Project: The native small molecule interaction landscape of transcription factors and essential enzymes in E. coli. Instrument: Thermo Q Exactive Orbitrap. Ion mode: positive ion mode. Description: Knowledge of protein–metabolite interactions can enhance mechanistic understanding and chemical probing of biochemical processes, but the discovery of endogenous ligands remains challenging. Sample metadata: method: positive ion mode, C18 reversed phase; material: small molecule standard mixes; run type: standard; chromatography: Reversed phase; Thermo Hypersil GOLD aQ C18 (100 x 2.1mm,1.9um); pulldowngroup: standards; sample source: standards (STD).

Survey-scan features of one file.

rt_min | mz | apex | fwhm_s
4.88 | 352.283 | 2.2e4 | 9
4.88 | 309.908 | 1.9e4 | 17
4.88 | 198.186 | 1.7e4 | 19
4.90 | 280.264 | 2.1e5 | 17
4.90 | 228.269 | 6.7e4 | 24
4.90 | 320.257 | 3.9e4 | 14
4.92 | 304.300 | 1.9e5 | 11
4.92 | 219.175 | 1.4e5 | 15
4.92 | 372.275 | 9.1e4 | 9
4.92 | 411.095 | 7.7e4 | 6
4.92 | 299.163 | 4.6e4 | 9
4.92 | 241.038 | 3.7e4 | 11
4.92 | 227.023 | 3.0e4 | 10
4.92 | 326.270 | 2.8e4 | 8
4.92 | 297.047 | 2.7e4 | 4
4.92 | 181.071 | 2.6e4 | 9
4.92 | 395.260 | 2.6e4 | 13
4.92 | 224.063 | 2.0e4 | 4
4.92 | 261.149 | 1.9e4 | 9
4.92 | 220.051 | 1.9e4 | 10
4.92 | 343.158 | 1.7e4 | 4
4.94 | 297.083 | 1.9e5 | 8
4.94 | 395.241 | 1.0e5 | 6
4.94 | 399.251 | 7.8e4 | 4
4.94 | 355.249 | 5.9e4 | 7
4.94 | 300.061 | 5.3e4 | 8
4.94 | 313.078 | 4.8e4 | 7
4.94 | 298.082 | 3.7e4 | 7
4.94 | 301.059 | 3.5e4 | 6
4.94 | 373.259 | 3.4e4 | 4
4.96 | 256.236 | 2.2e4 | 10
4.96 | 389.233 | 1.9e4 | 7
4.96 | 241.199 | 1.9e4 | 17
4.96 | 231.139 | 1.8e4 | 6
4.96 | 213.147 | 1.6e4 | 13
4.97 | 365.269 | 2.4e4 | 22
4.97 | 319.264 | 2.0e4 | 10
4.97 | 371.163 | 1.9e4 | 7
4.97 | 301.180 | 1.9e4 | 8
4.99 | 285.290 | 2.3e4 | 10
4.99 | 225.091 | 1.8e4 | 4
5.01 | 519.145 | 7.5e4 | 11
5.01 | 339.289 | 4.4e4 | 9
5.01 | 296.230 | 1.8e4 | 7
5.03 | 434.273 | 6.5e4 | 6
5.03 | 257.211 | 4.4e4 | 16
5.03 | 297.205 | 4.0e4 | 8
5.05 | 244.227 | 5.6e4 | 13
5.05 | 349.274 | 2.2e4 | 23
5.07 | 445.293 | 1.8e5 | 4
5.07 | 310.238 | 1.7e5 | 6
5.07 | 440.338 | 1.6e5 | 5
5.07 | 181.086 | 9.7e4 | 11
5.07 | 374.133 | 8.0e4 | 5
5.07 | 405.300 | 6.7e4 | 10
5.07 | 523.236 | 4.9e4 | 4
5.07 | 466.995 | 4.3e4 | 9
5.07 | 177.993 | 3.3e4 | 24
5.07 | 268.154 | 2.4e4 | 31
5.07 | 359.316 | 2.2e4 | 10
5.08 | 339.215 | 1.6e5 | 5
5.08 | 346.090 | 4.7e4 | 4
5.10 | 257.151 | 1.3e5 | 7
5.10 | 252.196 | 9.5e4 | 6
5.10 | 247.227 | 6.5e4 | 4
5.10 | 407.278 | 2.6e4 | 30
5.12 | 541.154 | 1.1e5 | 6
5.12 | 355.284 | 8.4e4 | 15
5.12 | 604.386 | 8.0e4 | 4
5.12 | 288.253 | 7.2e4 | 12
5.12 | 315.232 | 6.8e4 | 4
5.12 | 217.195 | 6.3e4 | 8
5.12 | 315.157 | 5.9e4 | 21
5.12 | 214.217 | 4.8e4 | 14
5.12 | 169.122 | 4.7e4 | 83
5.12 | 343.027 | 3.8e4 | 7
5.12 | 300.290 | 2.8e4 | 14
5.12 | 371.228 | 2.5e4 | 28
5.14 | 443.224 | 2.0e5 | 5
5.14 | 483.196 | 1.9e5 | 6
5.14 | 473.240 | 1.9e5 | 4
5.14 | 424.342 | 1.8e5 | 4
5.14 | 536.199 | 1.6e5 | 4
5.14 | 243.138 | 1.6e5 | 6
5.14 | 189.164 | 1.6e5 | 5
5.14 | 413.266 | 1.5e5 | 6
5.14 | 175.148 | 1.4e5 | 5
5.14 | 465.230 | 1.3e5 | 4
5.14 | 430.914 | 1.3e5 | 5
5.14 | 203.179 | 1.2e5 | 6
5.14 | 263.201 | 1.2e5 | 6
5.14 | 161.132 | 1.2e5 | 5
5.14 | 173.961 | 1.1e5 | 6
5.14 | 287.200 | 1.1e5 | 5
5.14 | 207.138 | 1.1e5 | 6
5.14 | 343.225 | 1.1e5 | 6
5.14 | 475.214 | 1.0e5 | 4
5.14 | 362.926 | 1.0e5 | 7
5.14 | 409.203 | 9.8e4 | 4
5.14 | 311.273 | 9.4e4 | 4
